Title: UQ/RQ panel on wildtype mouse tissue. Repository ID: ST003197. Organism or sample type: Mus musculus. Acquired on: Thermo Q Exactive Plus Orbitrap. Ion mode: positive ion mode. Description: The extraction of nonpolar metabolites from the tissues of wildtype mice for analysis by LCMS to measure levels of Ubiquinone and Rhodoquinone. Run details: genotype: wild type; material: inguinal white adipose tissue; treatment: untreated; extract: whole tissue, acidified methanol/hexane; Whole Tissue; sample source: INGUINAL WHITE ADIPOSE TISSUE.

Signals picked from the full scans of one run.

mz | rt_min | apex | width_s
993.7 | 4.37 | 1.2e4 | 12
609.6 | 4.37 | 1.2e4 | 5
612.6 | 4.38 | 4.8e4 | 4
865.2 | 4.38 | 4.1e4 | 6
853.6 | 4.38 | 1.7e4 | 7
812.6 | 4.38 | 1.6e4 | 5
767.7 | 4.38 | 1.4e4 | 21
764.6 | 4.38 | 1.3e4 | 6
694.6 | 4.39 | 2.7e4 | 6
652.6 | 4.39 | 2.6e4 | 12
738.6 | 4.39 | 2.2e4 | 5
837.1 | 4.39 | 1.8e4 | 6
656.2 | 4.39 | 1.7e4 | 3
768.6 | 4.39 | 1.3e4 | 3
699.0 | 4.39 | 1.2e4 | 6
665.6 | 4.39 | 8.9e3 | 12
888.8 | 4.40 | 1.1e4 | 8
704.5 | 4.41 | 2.2e4 | 6
811.6 | 4.41 | 2.0e4 | 10
796.6 | 4.42 | 3.8e4 | 4
659.5 | 4.42 | 3.5e4 | 6
638.6 | 4.42 | 3.0e4 | 10
894.2 | 4.42 | 2.9e4 | 6
682.5 | 4.42 | 2.3e4 | 3
852.7 | 4.42 | 2.2e4 | 9
743.6 | 4.42 | 2.0e4 | 5
825.7 | 4.42 | 1.7e4 | 7
617.5 | 4.42 | 1.6e4 | 9
650.6 | 4.42 | 1.5e4 | 7
923.2 | 4.42 | 1.4e4 | 6
801.6 | 4.43 | 4.2e4 | 4
764.7 | 4.43 | 1.9e4 | 4
637.4 | 4.43 | 1.7e4 | 4
726.5 | 4.44 | 2.8e4 | 2
611.4 | 4.44 | 1.7e4 | 6
668.5 | 4.45 | 4.6e4 | 2
667.5 | 4.45 | 3.1e4 | 4
608.6 | 4.45 | 2.7e4 | 8
687.6 | 4.45 | 2.5e4 | 4
628.6 | 4.45 | 1.2e4 | 14
647.5 | 4.46 | 2.3e4 | 3
864.7 | 4.48 | 2.9e4 | 7
758.6 | 4.48 | 2.5e4 | 4
688.5 | 4.48 | 2.4e4 | 2
732.5 | 4.48 | 2.3e4 | 4
754.6 | 4.48 | 1.5e4 | 4
649.5 | 4.48 | 1.2e4 | 6
834.6 | 4.48 | 1.2e4 | 10
794.7 | 4.49 | 4.2e4 | 7
639.4 | 4.49 | 3.6e4 | 3
601.5 | 4.49 | 2.9e4 | 2
736.6 | 4.49 | 2.9e4 | 15
780.7 | 4.49 | 2.9e4 | 20
764.6 | 4.49 | 2.5e4 | 3
738.6 | 4.49 | 2.2e4 | 5
716.2 | 4.49 | 2.1e4 | 2
728.6 | 4.49 | 1.9e4 | 3
631.6 | 4.49 | 1.8e4 | 6
654.5 | 4.49 | 1.3e4 | 9
684.5 | 4.50 | 4.6e4 | 7
825.7 | 4.50 | 3.4e4 | 10
620.0 | 4.50 | 2.9e4 | 2
821.6 | 4.50 | 2.3e4 | 7
650.6 | 4.50 | 1.6e4 | 5
837.7 | 4.50 | 9.2e3 | 7
629.4 | 4.51 | 4.6e4 | 3
614.5 | 4.51 | 4.5e4 | 6
633.5 | 4.51 | 4.0e4 | 4
645.5 | 4.51 | 3.4e4 | 5
852.7 | 4.51 | 3.1e4 | 12
732.5 | 4.51 | 2.9e4 | 3
678.6 | 4.51 | 2.6e4 | 15
648.6 | 4.51 | 2.2e4 | 9
645.0 | 4.51 | 1.8e4 | 2
999.7 | 4.51 | 9.4e3 | 9
772.6 | 4.52 | 4.8e4 | 4
601.5 | 4.52 | 4.6e4 | 2
824.7 | 4.52 | 4.0e4 | 6
699.5 | 4.52 | 3.9e4 | 5
646.0 | 4.52 | 3.8e4 | 2
646.5 | 4.52 | 3.2e4 | 3
652.6 | 4.52 | 2.8e4 | 7
731.5 | 4.52 | 2.7e4 | 6
820.7 | 4.52 | 2.6e4 | 7
778.7 | 4.52 | 2.5e4 | 6
623.5 | 4.52 | 2.5e4 | 2
890.7 | 4.52 | 2.2e4 | 7
861.6 | 4.52 | 2.1e4 | 6
681.6 | 4.52 | 2.0e4 | 12
834.7 | 4.52 | 1.8e4 | 3
627.5 | 4.52 | 9.5e3 | 6
770.6 | 4.53 | 4.8e4 | 6
750.7 | 4.53 | 4.7e4 | 9
725.5 | 4.53 | 4.7e4 | 5
787.6 | 4.53 | 4.7e4 | 10
604.5 | 4.53 | 4.7e4 | 4
749.5 | 4.53 | 4.6e4 | 4
771.6 | 4.53 | 4.5e4 | 5
800.6 | 4.53 | 4.3e4 | 5
785.6 | 4.53 | 4.3e4 | 12
808.7 | 4.53 | 4.1e4 | 8
643.5 | 4.53 | 3.9e4 | 19
673.5 | 4.53 | 3.9e4 | 14
804.6 | 4.53 | 3.7e4 | 6
755.6 | 4.53 | 3.6e4 | 6
817.6 | 4.53 | 3.5e4 | 14
762.6 | 4.53 | 3.5e4 | 5
756.6 | 4.53 | 3.3e4 | 8
662.6 | 4.53 | 3.3e4 | 3
842.7 | 4.53 | 3.2e4 | 14
843.7 | 4.53 | 3.2e4 | 9
797.6 | 4.53 | 3.1e4 | 6
763.5 | 4.53 | 3.0e4 | 4
667.5 | 4.53 | 3.0e4 | 4
990.8 | 4.53 | 3.0e4 | 4
712.6 | 4.53 | 2.8e4 | 8
711.6 | 4.53 | 2.7e4 | 6
629.5 | 4.53 | 2.6e4 | 6
850.7 | 4.53 | 2.5e4 | 16
875.7 | 4.53 | 2.5e4 | 6
948.7 | 4.53 | 2.4e4 | 9
992.8 | 4.53 | 2.4e4 | 5
654.6 | 4.53 | 2.4e4 | 3
710.6 | 4.53 | 2.3e4 | 6
682.6 | 4.53 | 2.3e4 | 7
796.7 | 4.53 | 2.2e4 | 7
988.7 | 4.53 | 1.9e4 | 6
823.6 | 4.53 | 1.8e4 | 6
987.7 | 4.53 | 1.7e4 | 12
627.5 | 4.53 | 1.4e4 | 9
673.6 | 4.53 | 1.3e4 | 3
728.6 | 4.54 | 4.7e4 | 8
703.5 | 4.54 | 4.6e4 | 3
812.7 | 4.54 | 4.5e4 | 4
752.7 | 4.54 | 4.5e4 | 9
784.6 | 4.54 | 4.1e4 | 6
666.5 | 4.54 | 4.0e4 | 2
810.6 | 4.54 | 3.9e4 | 2
811.6 | 4.54 | 3.5e4 | 4
783.6 | 4.54 | 3.5e4 | 7
792.7 | 4.54 | 3.4e4 | 6
840.7 | 4.54 | 3.0e4 | 31
740.6 | 4.54 | 2.8e4 | 4
738.7 | 4.54 | 2.7e4 | 5
697.5 | 4.54 | 2.7e4 | 4
775.6 | 4.54 | 2.6e4 | 17
717.6 | 4.54 | 2.2e4 | 2
795.7 | 4.54 | 2.1e4 | 7
996.8 | 4.54 | 2.0e4 | 6
606.6 | 4.54 | 1.8e4 | 14
737.7 | 4.54 | 1.7e4 | 10
849.6 | 4.54 | 1.6e4 | 17
709.6 | 4.54 | 1.4e4 | 9
734.6 | 4.54 | 1.3e4 | 6
723.5 | 4.55 | 4.2e4 | 4
680.6 | 4.55 | 4.1e4 | 14
877.6 | 4.55 | 3.5e4 | 16
765.7 | 4.55 | 2.0e4 | 7
671.6 | 4.55 | 1.8e4 | 15
807.7 | 4.55 | 1.3e4 | 7
835.7 | 4.55 | 1.2e4 | 7
777.7 | 4.55 | 1.1e4 | 7
628.5 | 4.56 | 3.2e4 | 12
607.4 | 4.56 | 2.5e4 | 6
732.7 | 4.56 | 1.9e4 | 4
649.6 | 4.56 | 1.0e4 | 10
724.5 | 4.57 | 3.4e4 | 5
613.6 | 4.57 | 2.2e4 | 4
706.6 | 4.58 | 4.0e4 | 7
621.5 | 4.58 | 3.6e4 | 4
824.7 | 4.58 | 2.2e4 | 6
693.5 | 4.59 | 4.1e4 | 3
790.7 | 4.59 | 1.9e4 | 4
674.6 | 4.59 | 1.0e4 | 5
749.6 | 4.59 | 1.0e4 | 12
738.7 | 4.60 | 1.5e4 | 4
713.6 | 4.60 | 1.1e4 | 4
722.6 | 4.61 | 4.7e4 | 15
791.6 | 4.61 | 3.7e4 | 12
731.5 | 4.61 | 2.5e4 | 5
672.5 | 4.61 | 2.3e4 | 10
851.6 | 4.61 | 2.2e4 | 12
609.0 | 4.61 | 2.2e4 | 4
689.6 | 4.61 | 1.7e4 | 4
994.8 | 4.61 | 1.4e4 | 10
762.7 | 4.61 | 1.3e4 | 5
931.2 | 4.62 | 4.8e4 | 3
626.6 | 4.62 | 3.7e4 | 4
715.6 | 4.62 | 3.3e4 | 6
720.6 | 4.62 | 3.2e4 | 5
918.2 | 4.62 | 3.0e4 | 2
656.0 | 4.62 | 2.3e4 | 3
656.5 | 4.62 | 2.3e4 | 10
669.0 | 4.62 | 1.4e4 | 3
983.3 | 4.62 | 1.2e4 | 9
665.6 | 4.62 | 9.6e3 | 10
801.6 | 4.63 | 3.9e4 | 12
956.7 | 4.63 | 3.7e4 | 4
839.7 | 4.63 | 3.6e4 | 12
790.6 | 4.63 | 2.7e4 | 7
655.0 | 4.63 | 1.7e4 | 3
643.0 | 4.63 | 1.7e4 | 2
660.6 | 4.63 | 1.6e4 | 5
698.7 | 4.63 | 1.4e4 | 9
668.0 | 4.63 | 1.3e4 | 3
745.6 | 4.63 | 1.3e4 | 6
845.6 | 4.64 | 3.1e4 | 13
825.6 | 4.64 | 3.1e4 | 6
629.5 | 4.64 | 3.1e4 | 7
650.5 | 4.64 | 2.9e4 | 3
757.6 | 4.64 | 2.8e4 | 7
818.6 | 4.64 | 2.7e4 | 10
847.6 | 4.64 | 2.0e4 | 6
982.7 | 4.64 | 2.0e4 | 20
694.6 | 4.65 | 4.8e4 | 2
671.5 | 4.65 | 4.4e4 | 6
841.7 | 4.65 | 4.0e4 | 16
644.6 | 4.65 | 3.8e4 | 5
812.7 | 4.65 | 3.7e4 | 6
651.5 | 4.65 | 3.2e4 | 2
769.6 | 4.65 | 2.4e4 | 2
746.7 | 4.65 | 2.4e4 | 5
659.5 | 4.67 | 3.8e4 | 6
699.5 | 4.67 | 3.6e4 | 3
629.6 | 4.67 | 3.2e4 | 6
837.7 | 4.67 | 1.6e4 | 7
946.2 | 4.67 | 1.2e4 | 4
676.6 | 4.68 | 3.8e4 | 7
779.6 | 4.68 | 2.0e4 | 8
663.8 | 4.69 | 3.7e4 | 2
708.7 | 4.69 | 2.8e4 | 8
947.7 | 4.69 | 2.5e4 | 13
796.6 | 4.69 | 2.3e4 | 10
852.4 | 4.69 | 1.5e4 | 4
734.5 | 4.70 | 3.8e4 | 4
670.4 | 4.70 | 3.6e4 | 18
765.4 | 4.70 | 3.5e4 | 4
611.4 | 4.70 | 3.4e4 | 3
811.6 | 4.70 | 2.8e4 | 4
662.4 | 4.70 | 2.7e4 | 4
810.4 | 4.70 | 2.6e4 | 4
824.4 | 4.70 | 2.2e4 | 5
633.5 | 4.70 | 2.0e4 | 8
855.3 | 4.70 | 1.9e4 | 3
630.8 | 4.70 | 1.8e4 | 12
850.4 | 4.70 | 1.8e4 | 3
989.7 | 4.70 | 1.5e4 | 25
606.4 | 4.70 | 1.4e4 | 4
662.9 | 4.70 | 1.4e4 | 3
819.6 | 4.71 | 4.4e4 | 10
621.4 | 4.71 | 4.2e4 | 46
721.5 | 4.71 | 3.7e4 | 6
781.6 | 4.71 | 3.1e4 | 10
973.7 | 4.71 | 2.4e4 | 30
857.3 | 4.72 | 1.1e4 | 3
713.5 | 4.73 | 2.7e4 | 3
600.6 | 4.73 | 2.1e4 | 7
802.7 | 4.74 | 3.8e4 | 6
782.6 | 4.74 | 3.4e4 | 5
747.6 | 4.74 | 2.7e4 | 10
760.2 | 4.74 | 1.9e4 | 3
808.6 | 4.74 | 1.9e4 | 8
614.6 | 4.75 | 4.7e4 | 49
983.7 | 4.75 | 4.3e4 | 4
643.5 | 4.75 | 4.1e4 | 2
978.8 | 4.75 | 3.6e4 | 9
605.5 | 4.75 | 3.5e4 | 4
824.7 | 4.75 | 3.2e4 | 4
624.0 | 4.75 | 3.1e4 | 4
636.5 | 4.75 | 2.0e4 | 4
722.7 | 4.75 | 1.8e4 | 6
755.6 | 4.76 | 4.3e4 | 6
756.6 | 4.76 | 4.0e4 | 6
724.6 | 4.76 | 3.0e4 | 4
624.6 | 4.76 | 2.7e4 | 7
934.3 | 4.76 | 2.1e4 | 4
694.7 | 4.76 | 1.5e4 | 7
996.8 | 4.76 | 9.8e3 | 4
761.6 | 4.77 | 4.5e4 | 6
637.0 | 4.77 | 4.2e4 | 4
637.5 | 4.77 | 4.1e4 | 6
644.5 | 4.77 | 4.0e4 | 7
757.6 | 4.77 | 3.5e4 | 7
617.5 | 4.77 | 3.3e4 | 4
650.0 | 4.77 | 3.2e4 | 4
638.6 | 4.77 | 3.1e4 | 2
759.6 | 4.77 | 3.0e4 | 7
650.5 | 4.77 | 2.9e4 | 4
947.3 | 4.77 | 2.3e4 | 3
743.6 | 4.77 | 2.2e4 | 7
670.5 | 4.77 | 2.1e4 | 4
658.0 | 4.77 | 2.0e4 | 4
672.5 | 4.77 | 1.7e4 | 4
683.0 | 4.77 | 1.1e4 | 3
783.6 | 4.78 | 4.7e4 | 7
748.7 | 4.78 | 4.5e4 | 6
929.7 | 4.78 | 4.5e4 | 11
620.6 | 4.78 | 4.3e4 | 2
659.5 | 4.78 | 4.2e4 | 6
703.5 | 4.78 | 3.8e4 | 2
845.6 | 4.78 | 3.6e4 | 8
735.5 | 4.78 | 3.4e4 | 4
946.8 | 4.78 | 3.3e4 | 23
980.8 | 4.78 | 3.2e4 | 10
776.7 | 4.78 | 2.9e4 | 6
805.6 | 4.78 | 2.4e4 | 12
670.0 | 4.78 | 2.4e4 | 3
609.6 | 4.78 | 2.2e4 | 7
967.3 | 4.78 | 2.2e4 | 2
716.7 | 4.78 | 2.0e4 | 4
698.6 | 4.78 | 2.0e4 | 6
622.6 | 4.78 | 1.4e4 | 2
657.0 | 4.78 | 1.4e4 | 2
703.0 | 4.78 | 1.3e4 | 5
990.7 | 4.78 | 1.3e4 | 7
718.6 | 4.78 | 1.1e4 | 6
645.0 | 4.78 | 1.1e4 | 3
668.6 | 4.79 | 3.6e4 | 4
799.6 | 4.79 | 3.3e4 | 7
690.5 | 4.79 | 3.1e4 | 5
633.5 | 4.79 | 2.8e4 | 6
611.6 | 4.79 | 2.8e4 | 5
691.0 | 4.79 | 2.7e4 | 4
655.5 | 4.79 | 2.6e4 | 41
696.6 | 4.79 | 2.2e4 | 3
651.5 | 4.79 | 2.1e4 | 6
678.0 | 4.79 | 2.0e4 | 4
690.0 | 4.79 | 1.8e4 | 3
817.7 | 4.79 | 1.8e4 | 3
695.5 | 4.79 | 1.3e4 | 7
704.0 | 4.79 | 1.3e4 | 3
609.5 | 4.79 | 1.1e4 | 14
674.5 | 4.80 | 4.6e4 | 5
801.6 | 4.80 | 3.4e4 | 18
661.5 | 4.80 | 3.0e4 | 4
677.5 | 4.80 | 2.9e4 | 8
703.5 | 4.80 | 2.8e4 | 3
764.7 | 4.80 | 2.6e4 | 4
771.6 | 4.81 | 2.8e4 | 11
656.5 | 4.81 | 2.0e4 | 10
698.8 | 4.81 | 1.1e4 | 20
619.5 | 4.82 | 3.0e4 | 6
651.6 | 4.82 | 3.0e4 | 4
972.8 | 4.82 | 2.9e4 | 8
739.6 | 4.82 | 1.6e4 | 5
780.7 | 4.83 | 3.7e4 | 9
672.6 | 4.83 | 2.9e4 | 5
740.6 | 4.83 | 1.4e4 | 6
628.5 | 4.84 | 3.3e4 | 10
669.6 | 4.84 | 9.4e3 | 5
786.6 | 4.85 | 3.5e4 | 9
659.5 | 4.85 | 1.7e4 | 2
718.6 | 4.86 | 3.9e4 | 3
692.6 | 4.86 | 3.0e4 | 2
781.7 | 4.86 | 2.1e4 | 8
818.7 | 4.86 | 1.9e4 | 4
713.6 | 4.86 | 1.0e4 | 4
739.5 | 4.87 | 3.7e4 | 4
697.5 | 4.87 | 2.2e4 | 3
630.5 | 4.87 | 1.6e4 | 20
639.6 | 4.87 | 1.3e4 | 4
626.6 | 4.87 | 9.6e3 | 9
700.5 | 4.87 | 9.6e3 | 12
980.3 | 4.88 | 4.9e4 | 44
644.5 | 4.88 | 3.0e4 | 6
672.5 | 4.89 | 3.1e4 | 29
762.7 | 4.89 | 2.3e4 | 9
652.6 | 4.89 | 1.9e4 | 4
661.5 | 4.89 | 1.4e4 | 10
726.6 | 4.89 | 1.1e4 | 5
983.3 | 4.90 | 2.8e4 | 38
628.6 | 4.91 | 3.6e4 | 3
686.6 | 4.91 | 2.8e4 | 4
600.5 | 4.91 | 2.2e4 | 4
714.7 | 4.91 | 8.8e3 | 3
659.5 | 4.92 | 3.6e4 | 4
820.7 | 4.92 | 3.1e4 | 14
665.6 | 4.92 | 2.9e4 | 4
643.5 | 4.92 | 1.3e4 | 31
864.3 | 4.92 | 1.2e4 | 2
671.6 | 4.92 | 1.1e4 | 6
616.6 | 4.93 | 4.5e4 | 4
982.3 | 4.93 | 4.4e4 | 39
718.7 | 4.93 | 2.4e4 | 5
847.7 | 4.93 | 2.1e4 | 5
950.8 | 4.93 | 1.7e4 | 4
746.7 | 4.93 | 8.9e3 | 3
644.5 | 4.94 | 3.2e4 | 11
734.6 | 4.94 | 2.8e4 | 5
780.7 | 4.94 | 2.1e4 | 3
632.6 | 4.94 | 2.1e4 | 12
758.6 | 4.94 | 2.0e4 | 8
656.5 | 4.94 | 1.6e4 | 7
759.1 | 4.94 | 1.4e4 | 2
750.6 | 4.94 | 9.7e3 | 3
617.6 | 4.95 | 4.0e4 | 4
738.6 | 4.95 | 3.9e4 | 6
746.6 | 4.95 | 3.5e4 | 4
654.6 | 4.95 | 2.7e4 | 4
705.5 | 4.95 | 2.6e4 | 6
